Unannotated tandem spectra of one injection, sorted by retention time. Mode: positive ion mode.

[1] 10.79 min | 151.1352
106.0736 (83), 108.0774 (169), 116.9702 (85), 120.0767 (54), 121.0869 (177), 122.0921 (87), 134.0965 (194), 135.1041 (999), 136.1061 (87), 149.1070 (85)

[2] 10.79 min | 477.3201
124.1126 (127), 135.0020 (177), 149.0244 (148), 158.9589 (174), 162.9966 (224), 180.9203 (166), 221.1083 (130), 221.1349 (148), 226.9588 (141), 228.2318 (228), 229.2222 (163), 239.1414 (127), 242.2879 (127), 256.2623 (999), 257.2601 (123), 269.8719 (127), 270.9486 (156), 284.3091 (188), 289.1785 (156), 326.3456 (148), 337.1485 (185), 338.1396 (130), 362.9341 (145), 371.1548 (134), 379.7235 (174), 421.3046 (163), 459.2735 (199), 459.3093 (181), 470.7628 (130), 474.3410 (141), 475.2210 (159), 475.2958 (185), 475.3489 (116), 475.4863 (119)

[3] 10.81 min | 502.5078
133.0871 (260), 139.0767 (183), 158.9638 (299), 175.0153 (387), 182.8958 (186), 183.0735 (158), 184.8881 (482), 226.9496 (827), 227.9562 (215), 228.9554 (158), 252.8748 (288), 291.2328 (172), 295.9423 (155), 300.9622 (288), 301.8986 (176), 320.8599 (426), 320.8932 (176), 321.8672 (215), 333.1418 (179), 334.1182 (169), 345.1482 (148), 362.9277 (169), 371.1544 (155), 375.1335 (158), 375.2608 (169), 388.8464 (155), 389.8658 (176), 437.2350 (771), 441.3304 (158), 459.2099 (208), 459.2918 (155), 496.3054 (186), 499.2449 (186), 499.6586 (183), 499.7921 (194), 500.5216 (999)

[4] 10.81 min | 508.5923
127.0430 (642), 226.9525 (387), 236.9212 (377), 240.1549 (581), 254.2822 (999), 256.3015 (622), 259.2829 (418), 265.9592 (653), 270.3165 (490), 271.3154 (398), 299.0937 (418), 303.9423 (367), 305.9929 (459), 306.8947 (428), 317.1570 (418), 318.7857 (408), 347.1652 (459), 353.2286 (612), 361.2220 (367), 375.8123 (398), 414.7892 (428), 421.2099 (571), 428.7925 (377), 437.2234 (724), 437.5242 (367), 441.2955 (856), 442.2991 (408), 442.8649 (357), 460.2292 (490), 463.2485 (418), 492.5683 (581), 493.5381 (377), 505.3896 (387), 506.3138 (357), 506.4258 (408), 506.5698 (693)

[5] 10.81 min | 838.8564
145.0639 (92), 158.9638 (185), 159.9691 (76), 173.0751 (78), 226.9510 (999), 227.1956 (89), 227.9492 (87), 233.1529 (74), 243.9386 (80), 257.1338 (78), 261.1836 (69), 265.9575 (139), 292.9608 (161), 294.9443 (90), 314.9669 (76), 360.2354 (72), 362.2326 (72), 362.9264 (375), 430.9138 (186), 431.0829 (80), 431.9138 (72), 498.8987 (176), 566.8840 (319), 583.3928 (81), 605.9048 (71), 627.8882 (71), 634.8766 (219), 665.4070 (69), 699.7878 (90), 702.8708 (179), 703.8677 (105), 719.4708 (74), 772.4926 (72), 797.7119 (72), 809.1468 (80), 833.3118 (71)

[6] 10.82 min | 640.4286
59.0442 (606), 84.0421 (560), 135.0019 (711), 170.1913 (560), 188.9911 (560), 197.9683 (999), 200.9494 (484), 201.0381 (696), 233.9863 (711), 246.1100 (590), 256.9583 (606), 265.9515 (757), 287.1477 (923), 289.1241 (530), 300.9691 (696), 330.2261 (681), 331.1707 (590), 331.2577 (651), 362.9209 (666), 371.1675 (636), 375.1952 (803), 379.2850 (530), 379.9166 (651), 392.1996 (711), 400.7834 (560), 438.1863 (727), 438.2363 (560), 453.2239 (530), 470.9264 (590), 497.2325 (620), 501.4442 (590), 507.1292 (620), 569.3038 (530), 575.4004 (666), 582.5038 (575), 623.3979 (545)

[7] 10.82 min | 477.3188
102.0900 (270), 127.1527 (260), 131.0720 (232), 142.0593 (204), 178.1149 (276), 219.2093 (204), 221.1318 (221), 229.2702 (210), 239.8589 (221), 242.9232 (315), 245.1306 (210), 245.9508 (243), 256.2672 (999), 257.2551 (237), 270.9825 (221), 289.1850 (215), 293.1823 (281), 301.1659 (221), 303.1344 (210), 303.8278 (260), 312.3198 (210), 313.0800 (210), 326.3891 (199), 339.0329 (254), 363.1651 (243), 365.8896 (210), 420.2386 (210), 436.9748 (221), 441.2664 (265), 446.2849 (226), 451.8944 (221), 458.4973 (199), 474.3403 (409), 474.8215 (298), 475.2784 (453)

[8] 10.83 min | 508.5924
113.1279 (234), 142.0691 (239), 185.1236 (234), 188.1034 (223), 210.1153 (239), 216.0945 (260), 218.1620 (282), 226.9456 (266), 231.1218 (266), 248.2133 (260), 249.2020 (239), 251.1190 (218), 254.2791 (404), 255.2867 (244), 256.3004 (228), 258.2880 (239), 261.1264 (218), 265.9761 (276), 282.3160 (409), 284.9134 (218), 287.0810 (250), 306.8995 (414), 333.8063 (234), 343.9990 (255), 375.7168 (228), 407.3253 (228), 437.2294 (244), 437.2460 (228), 439.2421 (223), 441.2982 (999), 442.2994 (282), 461.3026 (292), 480.5124 (223), 493.5546 (250), 506.5619 (244), 506.6832 (244)

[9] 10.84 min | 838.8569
129.0567 (95), 129.9899 (83), 158.9635 (251), 209.0406 (97), 226.9517 (999), 227.9617 (119), 265.9826 (79), 270.9753 (95), 294.9403 (162), 295.9498 (79), 301.1873 (83), 311.2979 (85), 343.0473 (93), 359.8850 (109), 360.8560 (101), 362.9268 (188), 363.9259 (89), 367.1822 (109), 377.8764 (85), 397.2540 (127), 430.9091 (267), 432.9289 (87), 494.5656 (150), 498.9014 (158), 499.0194 (81), 510.5829 (97), 566.8838 (352), 567.0648 (83), 567.8911 (81), 568.8957 (113), 583.4471 (99), 634.8721 (267), 702.8577 (206), 728.8828 (87), 770.8420 (200), 771.4761 (121)

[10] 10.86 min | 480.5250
150.0271 (137), 166.0883 (143), 184.8852 (112), 189.0872 (134), 225.2263 (125), 228.2298 (243), 242.2788 (134), 255.2388 (140), 256.2654 (783), 257.2653 (671), 261.1358 (170), 263.2337 (131), 284.2990 (137), 285.3002 (112), 297.3036 (128), 299.3076 (112), 315.1586 (134), 333.1990 (170), 345.9135 (140), 364.8858 (137), 385.3603 (112), 393.0916 (143), 438.2537 (115), 440.9870 (125), 441.2957 (999), 442.2999 (346), 442.3486 (121), 447.0849 (125), 448.2556 (149), 474.9958 (140), 477.2748 (112), 477.3227 (231), 478.2415 (143), 478.3402 (118)

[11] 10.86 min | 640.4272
122.0988 (694), 158.9692 (949), 202.1206 (627), 213.1088 (643), 216.9436 (593), 226.9482 (660), 227.1239 (745), 227.1989 (627), 230.9250 (610), 251.1220 (728), 252.2650 (660), 287.1179 (610), 301.2078 (610), 303.1349 (711), 310.3152 (627), 315.1864 (610), 326.3034 (643), 352.8963 (694), 362.9315 (694), 401.9262 (779), 439.5171 (660), 455.3032 (796), 501.2444 (627), 502.4907 (660), 508.9424 (931), 566.4247 (931), 567.3061 (694), 570.3113 (660), 571.3301 (677), 584.3315 (694), 599.0535 (728), 621.4475 (677), 633.9281 (643), 637.3899 (643), 637.9017 (999), 638.2931 (949)

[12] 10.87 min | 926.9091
128.9549 (67), 158.9657 (63), 200.9566 (49), 226.9529 (291), 226.9830 (58), 227.9555 (63), 233.1138 (55), 265.9596 (49), 294.9438 (50), 311.1642 (56), 318.8683 (52), 324.9458 (50), 362.9250 (81), 379.9138 (54), 381.9143 (52), 425.7859 (52), 426.9201 (47), 430.9158 (59), 437.1557 (49), 438.5017 (93), 442.2962 (102), 469.9300 (74), 489.7349 (51), 492.1780 (50), 493.4637 (67), 494.5662 (999), 495.5695 (621), 496.5692 (218), 516.9025 (49), 522.6060 (54), 537.9129 (54), 617.0891 (52), 634.3541 (52), 652.7747 (64), 794.7760 (49), 924.3451 (52)

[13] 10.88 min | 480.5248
102.0947 (182), 116.1067 (170), 127.1458 (218), 141.1668 (162), 144.0712 (190), 144.1391 (186), 185.1968 (239), 186.1813 (186), 217.0348 (170), 226.9653 (206), 228.2325 (498), 256.2644 (999), 257.2718 (340), 258.2752 (202), 278.9884 (182), 284.2955 (166), 285.2916 (182), 299.2977 (170), 310.0632 (182), 333.2213 (267), 346.0250 (174), 346.9697 (166), 354.4126 (166), 368.4305 (166), 412.9159 (166), 420.2154 (194), 441.2978 (845), 442.2999 (554), 445.2400 (190), 474.8360 (174), 477.2416 (222), 477.2890 (182), 478.0028 (194), 478.2837 (194), 478.5080 (174), 478.7690 (178)

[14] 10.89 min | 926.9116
149.9469 (39), 160.0476 (35), 226.8484 (37), 226.9499 (111), 277.0901 (29), 303.8946 (37), 334.9419 (40), 362.9237 (52), 367.0680 (35), 372.9022 (39), 385.8962 (43), 395.2376 (45), 401.9311 (35), 434.1267 (32), 438.5168 (42), 445.8533 (31), 454.1239 (29), 456.2938 (35), 457.3318 (39), 476.7548 (32), 489.9206 (31), 493.5837 (35), 494.1278 (32), 494.5663 (999), 495.5668 (463), 496.5749 (103), 510.4303 (30), 510.5517 (30), 524.8385 (35), 541.8907 (31), 542.2799 (45), 582.8658 (32), 627.8502 (29), 832.9811 (31), 856.5471 (32), 922.0241 (35)

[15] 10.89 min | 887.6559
129.9855 (205), 158.9655 (95), 175.9519 (110), 200.9483 (110), 226.9535 (460), 245.0721 (117), 314.9713 (99), 315.1585 (97), 362.9251 (240), 363.0107 (114), 372.9291 (90), 386.8547 (97), 399.2401 (106), 430.9369 (97), 433.2066 (101), 438.5108 (143), 441.3053 (97), 441.3806 (90), 447.9107 (90), 455.1212 (92), 455.3098 (999), 456.3182 (416), 457.3101 (90), 458.3708 (106), 467.5392 (103), 472.2830 (99), 496.5742 (117), 522.5876 (119), 568.9340 (88), 583.8688 (88), 592.8101 (110), 605.8836 (90), 809.2171 (88), 809.7437 (95), 816.4938 (108), 885.3326 (167)

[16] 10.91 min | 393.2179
108.9423 (354), 158.9639 (999), 186.0891 (398), 226.9516 (636), 238.9236 (531), 254.8738 (318), 265.9635 (380), 308.1215 (318), 314.9610 (318), 322.7939 (318), 322.9763 (318), 331.1829 (327), 351.1458 (336), 391.2037 (548)

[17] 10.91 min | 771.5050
90.9763 (99), 158.9662 (324), 159.0096 (103), 226.9529 (999), 227.9530 (191), 228.9487 (94), 252.8697 (145), 265.9602 (180), 292.8870 (96), 294.9420 (90), 306.8999 (140), 336.9266 (92), 340.0464 (92), 352.8373 (92), 362.9242 (110), 364.9335 (125), 430.9135 (640), 456.8513 (105), 495.8551 (94), 498.9012 (504), 503.1187 (99), 515.2612 (88), 517.2249 (127), 537.9208 (96), 563.8804 (92), 566.9065 (149), 589.8254 (107), 634.8784 (118), 687.3660 (99), 701.4583 (90), 702.8644 (136), 707.4327 (101), 707.4891 (99), 730.3729 (105), 746.4732 (123), 769.7258 (96)

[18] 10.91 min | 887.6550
226.8576 (81), 226.9503 (248), 264.9226 (70), 265.9602 (150), 277.1566 (67), 291.2271 (76), 315.1694 (76), 336.9193 (67), 356.8789 (74), 357.2249 (101), 362.9250 (113), 390.2722 (72), 409.2119 (69), 430.9020 (69), 438.4992 (76), 441.2953 (88), 454.5117 (158), 455.3125 (999), 456.2719 (76), 456.3195 (244), 457.2703 (86), 458.3031 (67), 463.8202 (77), 475.9603 (88), 495.5667 (69), 508.3419 (69), 580.1163 (67), 582.8856 (86), 592.8227 (67), 647.5012 (72), 665.3986 (67), 687.3660 (72), 714.2141 (81), 752.5431 (77), 868.4131 (77), 885.7716 (69)

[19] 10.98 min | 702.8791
120.0795 (75), 129.9870 (154), 135.0021 (85), 158.9627 (171), 226.9531 (999), 265.9618 (124), 270.3169 (94), 271.0778 (115), 273.0725 (81), 286.3157 (83), 294.9446 (96), 300.0897 (79), 362.9282 (175), 430.9163 (577), 431.0128 (101), 431.9104 (79), 431.9517 (96), 432.9177 (100), 433.0113 (116), 455.2989 (79), 498.8975 (308), 503.3274 (79), 540.9266 (101), 550.3174 (101), 556.4977 (77), 563.8696 (83), 569.3367 (88), 605.9072 (81), 631.5150 (96), 634.8673 (86), 667.5609 (77), 672.9195 (85), 683.7219 (96), 699.4067 (79), 700.4139 (94), 700.5187 (135)

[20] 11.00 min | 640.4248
123.0949 (154), 158.9717 (248), 226.9541 (304), 250.0730 (135), 255.2262 (146), 271.3062 (139), 274.1360 (135), 283.2662 (150), 294.9269 (158), 311.9407 (165), 312.3071 (158), 315.1849 (154), 320.8725 (169), 362.9156 (169), 366.9533 (162), 391.1881 (158), 401.9445 (225), 432.9164 (169), 440.6864 (162), 447.9188 (184), 459.3255 (162), 469.9346 (165), 472.2413 (207), 500.9106 (146), 505.7552 (169), 559.2697 (139), 569.3268 (274), 573.3760 (143), 596.4748 (143), 620.6245 (173), 632.2859 (139), 637.3857 (263), 637.4395 (162), 638.4313 (233), 638.4766 (177), 640.4152 (999)

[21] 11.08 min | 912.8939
158.9639 (120), 200.9705 (69), 226.9474 (250), 228.9541 (67), 257.0798 (64), 265.9660 (166), 299.0561 (75), 300.9624 (76), 301.1784 (64), 309.9014 (69), 334.1986 (82), 362.9307 (84), 371.2314 (69), 401.9520 (69), 438.1201 (73), 438.5025 (85), 447.9519 (64), 469.9152 (97), 480.5496 (172), 494.5024 (76), 494.5145 (69), 494.5625 (999), 495.5654 (207), 499.9171 (85), 528.8483 (65), 533.4397 (65), 540.9078 (78), 568.9375 (69), 597.2228 (64), 608.8990 (69), 637.8071 (75), 772.4847 (65), 772.8776 (64), 803.2760 (85), 909.6480 (99), 910.6296 (107)

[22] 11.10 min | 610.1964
147.0707 (177), 148.0640 (174), 149.0498 (180), 158.9608 (136), 221.0828 (251), 226.9511 (236), 239.0965 (219), 266.9703 (157), 267.0017 (160), 268.9935 (189), 270.9851 (136), 281.0507 (293), 282.3099 (236), 283.3278 (165), 286.0097 (142), 287.0001 (136), 299.0606 (192), 303.2530 (133), 309.9817 (139), 336.9131 (186), 355.0699 (999), 356.0679 (396), 357.0652 (316), 358.0562 (139), 400.9853 (222), 401.9869 (165), 415.0332 (133), 416.1047 (142), 419.0003 (148), 521.5863 (230), 522.6046 (163), 573.3524 (160), 573.8414 (165), 576.8940 (145), 607.4210 (157), 608.6652 (171)

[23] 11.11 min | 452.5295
141.1289 (696), 213.0672 (750), 216.9233 (981), 218.9241 (892), 224.9966 (696), 226.9532 (643), 242.2821 (714), 294.8962 (981), 297.9597 (660), 314.8652 (999), 315.1443 (767), 329.1717 (767), 368.9883 (856), 380.4303 (660), 385.1653 (696), 387.2461 (750), 404.7466 (678), 408.2859 (643), 410.9888 (714), 450.2006 (660)

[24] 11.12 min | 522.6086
133.0803 (338), 135.0506 (323), 164.8925 (359), 252.8719 (675), 265.9626 (431), 269.1204 (367), 270.3116 (596), 286.3526 (352), 299.0663 (323), 320.8639 (661), 356.2577 (316), 368.2273 (352), 388.8532 (503), 404.2456 (316), 451.2228 (316), 455.2433 (302), 455.3162 (431), 456.3275 (374), 477.7973 (352), 480.5031 (999), 490.3049 (331), 491.3170 (489), 511.3379 (309), 519.5736 (395), 520.3251 (654), 520.3721 (331), 520.5457 (539), 520.5760 (805), 520.6357 (338)

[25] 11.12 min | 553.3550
108.0819 (22), 127.0364 (23), 136.1096 (21), 142.0618 (23), 156.0714 (24), 199.0874 (26), 226.9518 (26), 243.9461 (23), 254.2824 (46), 292.3141 (27), 319.1382 (21), 336.9219 (23), 352.8026 (25), 352.9072 (21), 368.8004 (21), 373.0628 (25), 401.9400 (25), 415.1788 (22), 425.2112 (23), 441.2163 (145), 442.2142 (67), 464.5220 (40), 481.4324 (33), 486.2787 (22), 497.2806 (999), 498.2801 (413), 499.2813 (103), 500.2825 (22), 535.3997 (22), 550.6353 (31), 551.0503 (22), 551.3539 (319), 551.5814 (30), 551.6295 (58), 551.8401 (41), 553.3484 (44)

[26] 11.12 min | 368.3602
101.0630 (141), 129.9852 (131), 144.1020 (138), 146.9687 (116), 184.8891 (194), 191.8998 (116), 217.0812 (125), 245.0560 (125), 252.8763 (122), 282.3138 (999), 283.3205 (407), 284.3253 (153), 302.1755 (179), 308.3299 (360), 309.3375 (113), 312.3165 (131), 324.3274 (97), 326.3406 (833), 327.3445 (567), 328.3556 (119), 350.3433 (125), 351.2715 (141)

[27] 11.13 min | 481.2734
143.0408 (194), 184.8850 (240), 189.0240 (181), 202.1686 (156), 228.2342 (177), 243.9453 (219), 256.2538 (169), 284.1643 (198), 285.3028 (190), 331.1746 (215), 342.2583 (152), 345.9058 (198), 410.4395 (148), 438.1992 (198), 441.2977 (999), 442.2989 (223), 445.8061 (160), 478.2368 (169), 478.2897 (156), 478.4940 (152), 478.7810 (202), 479.2695 (202), 479.4233 (181), 479.4703 (148)

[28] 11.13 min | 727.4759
90.9741 (336), 99.0880 (597), 155.0661 (448), 158.9630 (551), 197.9741 (411), 201.0805 (364), 209.1036 (355), 214.1180 (392), 215.1385 (402), 226.9507 (607), 227.9704 (458), 242.2848 (448), 252.8819 (420), 253.8763 (336), 265.9588 (383), 312.0809 (364), 317.8910 (402), 320.8649 (411), 388.8441 (541), 430.9174 (345), 456.8420 (597), 469.9339 (402), 483.2114 (345), 524.8376 (355), 548.4790 (355), 586.9559 (439), 591.1003 (383), 655.6632 (420), 657.3674 (513), 657.4446 (402), 662.4536 (430), 685.4355 (999), 686.4271 (364), 717.3961 (495), 718.1373 (355), 724.5142 (513)

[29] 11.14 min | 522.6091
102.0517 (232), 133.0821 (237), 184.8904 (430), 226.9498 (227), 252.8800 (237), 253.1313 (217), 270.3136 (381), 285.1041 (257), 307.0486 (257), 318.8676 (366), 320.8655 (475), 321.9171 (223), 360.2125 (223), 386.8573 (227), 388.8476 (376), 438.6987 (217), 441.2494 (227), 455.3133 (475), 456.3151 (223), 456.8348 (257), 480.5128 (500), 485.7954 (237), 490.8224 (306), 495.4497 (237), 503.3016 (465), 508.4071 (257), 519.3289 (455), 519.8483 (282), 520.1281 (257), 520.2870 (277), 520.3333 (282), 520.3854 (297), 520.5783 (999), 520.7638 (227)

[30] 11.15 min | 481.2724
149.0241 (182), 158.9662 (164), 187.0506 (155), 228.2286 (142), 243.9478 (418), 254.2726 (173), 256.2612 (289), 256.3077 (187), 257.2645 (169), 276.1028 (182), 329.1093 (169), 348.7763 (240), 355.7277 (204), 397.1576 (155), 411.2360 (293), 441.2937 (999), 442.2993 (160), 463.2397 (155), 464.1140 (222), 474.3010 (253), 475.2941 (160), 478.7804 (187), 479.2663 (155), 479.4207 (164), 479.4861 (169)

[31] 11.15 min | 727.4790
135.0041 (380), 147.0809 (350), 158.9587 (320), 200.1022 (283), 200.9533 (291), 226.9507 (999), 228.9507 (283), 271.1514 (328), 271.8913 (343), 320.8592 (425), 322.8712 (283), 336.9215 (373), 362.9297 (447), 363.9542 (320), 384.2975 (388), 422.8987 (298), 449.9121 (298), 452.7916 (283), 463.2183 (335), 488.8578 (291), 508.3083 (320), 525.2699 (291), 550.7506 (291), 592.8094 (410), 595.4091 (447), 640.4578 (365), 657.3544 (358), 658.3637 (343), 685.4311 (306), 686.4257 (350), 702.8792 (380), 711.5115 (298), 724.6365 (507), 725.4278 (388), 725.4786 (477), 725.5401 (410)

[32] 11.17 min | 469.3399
129.9872 (325), 163.0782 (266), 171.0029 (183), 172.1160 (162), 184.8919 (171), 200.9624 (175), 221.9707 (171), 226.9534 (504), 240.8531 (171), 265.9628 (999), 266.9963 (162), 285.8200 (229), 287.1047 (208), 289.0941 (208), 293.2056 (233), 337.1491 (200), 343.1285 (175), 353.8096 (167), 362.2147 (246), 382.8565 (191), 391.2080 (175), 401.2667 (171), 421.4156 (187), 422.3395 (200), 449.8080 (171), 454.0814 (187), 466.2704 (221), 466.3091 (162), 466.5403 (637), 466.8130 (200), 467.2958 (262), 467.3466 (254), 467.5353 (504), 467.8145 (204)

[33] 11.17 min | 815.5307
158.9642 (776), 165.0155 (468), 217.9211 (500), 226.9483 (999), 265.9641 (446), 270.9786 (468), 315.9044 (659), 325.0682 (414), 337.1345 (478), 352.7995 (425), 355.2111 (457), 362.9279 (446), 399.2440 (436), 405.3355 (457), 442.0706 (542), 455.3037 (446), 480.0151 (457), 481.5644 (414), 495.5665 (457), 522.8295 (468), 524.8110 (436), 539.7014 (521), 540.9180 (425), 541.8396 (468), 543.0680 (414), 543.9403 (532), 589.3512 (446), 608.8916 (468), 619.7476 (521), 626.3348 (468), 643.3139 (414), 732.4929 (489), 751.5271 (553), 809.2169 (691), 811.5455 (468), 813.5694 (446)

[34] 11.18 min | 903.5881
148.9590 (115), 197.9744 (99), 217.1080 (99), 226.0427 (86), 226.9528 (999), 247.0952 (93), 265.9606 (97), 277.2094 (93), 282.9717 (90), 301.1736 (86), 358.1994 (106), 362.9267 (225), 396.0729 (93), 418.7845 (88), 427.8628 (119), 430.9149 (179), 452.5263 (101), 455.3136 (115), 463.2027 (110), 469.3244 (104), 471.3122 (117), 478.2464 (104), 495.5561 (86), 498.8871 (289), 524.8370 (106), 566.8844 (218), 577.2574 (101), 592.8339 (88), 625.3142 (88), 632.8068 (93), 634.8760 (280), 635.8975 (90), 702.8620 (289), 770.8522 (159), 899.6020 (106), 901.6147 (150)

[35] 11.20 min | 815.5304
150.1295 (206), 158.9618 (202), 165.0613 (240), 171.0677 (264), 218.9149 (187), 226.9504 (999), 233.9379 (231), 242.9297 (231), 248.2067 (226), 284.2617 (202), 289.0331 (264), 291.2434 (240), 337.1303 (202), 384.2279 (197), 410.8995 (202), 437.1945 (187), 438.4994 (206), 443.8879 (240), 533.3572 (187), 541.9824 (187), 566.8271 (192), 566.9077 (216), 607.9026 (187), 621.3182 (254), 656.4333 (211), 694.8514 (211), 698.7759 (192), 700.8925 (216), 716.9380 (206), 729.3870 (202), 776.3232 (206), 777.5048 (206), 802.8815 (192), 813.4604 (317), 813.6816 (206), 813.9387 (231)

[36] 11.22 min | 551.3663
93.9345 (474), 129.9851 (546), 170.0876 (412), 171.0650 (433), 173.0801 (453), 184.1658 (392), 188.1003 (536), 205.0738 (412), 225.1155 (474), 226.2517 (402), 226.9517 (804), 265.9561 (402), 268.2949 (875), 282.3130 (628), 282.7234 (402), 285.2993 (443), 296.3364 (422), 304.9878 (453), 398.8893 (515), 416.9812 (412), 428.9329 (381), 465.5219 (484), 481.2630 (999), 493.3217 (392), 503.2356 (381), 503.2689 (392), 504.2606 (422), 540.8289 (412), 547.4865 (412), 548.5787 (680), 549.1473 (484), 549.3301 (752), 549.3719 (732), 549.5188 (381), 549.5772 (597), 549.8361 (412)

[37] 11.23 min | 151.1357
58.0240 (87), 69.9863 (101), 85.0945 (87), 120.0808 (332), 121.0891 (83), 134.0977 (218), 135.1032 (999), 136.1069 (337), 138.1278 (83), 149.1057 (105)

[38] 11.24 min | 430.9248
90.9750 (53), 92.9804 (54), 139.0724 (53), 149.0271 (50), 158.9641 (111), 160.9680 (42), 184.8827 (44), 221.1407 (68), 226.9519 (999), 227.9547 (55), 245.0690 (63), 265.9567 (48), 268.2694 (49), 293.2138 (49), 294.9356 (49), 295.0638 (44), 309.2786 (43), 362.9215 (111), 365.1791 (48), 375.1951 (48), 388.8537 (43), 397.2581 (43), 415.2507 (84), 428.2377 (57), 428.2971 (87), 428.7237 (45), 429.1339 (39), 429.1846 (45), 429.2338 (51), 429.2791 (48), 429.3224 (135)

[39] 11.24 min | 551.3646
127.0366 (485), 129.0545 (343), 134.1134 (321), 145.9550 (276), 158.9618 (276), 171.0654 (388), 179.9796 (336), 214.1213 (283), 230.2453 (306), 241.2857 (380), 269.3103 (328), 280.2931 (298), 282.3195 (999), 283.3167 (321), 285.1185 (313), 294.3122 (291), 297.3005 (298), 298.3068 (283), 298.3481 (522), 299.3459 (291), 404.9030 (298), 418.8090 (283), 426.3163 (306), 464.7971 (321), 465.2482 (462), 481.2571 (850), 483.2737 (328), 483.4575 (291), 485.3103 (366), 486.0033 (336), 503.2328 (336), 546.3289 (291), 548.5673 (433), 548.8578 (418), 549.5900 (306)

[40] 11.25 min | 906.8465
129.9877 (108), 136.1122 (101), 158.9629 (154), 197.9717 (110), 226.9527 (999), 265.9636 (244), 268.9414 (101), 360.9734 (117), 362.9269 (433), 365.0612 (106), 401.9408 (99), 430.9184 (387), 459.4026 (120), 494.5666 (189), 495.3141 (120), 498.9017 (253), 509.5807 (97), 523.5990 (99), 531.0302 (99), 548.2751 (99), 564.2722 (140), 566.8857 (214), 605.0021 (97), 605.9032 (134), 606.9128 (104), 631.8210 (104), 634.8823 (207), 635.8722 (131), 673.8862 (122), 692.0958 (101), 702.8594 (387), 746.3365 (101), 770.8553 (320), 903.5584 (483), 904.0842 (104), 904.5751 (249)

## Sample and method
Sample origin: Cyanobacteria
MS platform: maXis
Preparation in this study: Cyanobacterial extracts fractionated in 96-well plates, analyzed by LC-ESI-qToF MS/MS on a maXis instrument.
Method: LC-ESI-qToF MS/MS, maXis
Title: Cyanobacteria
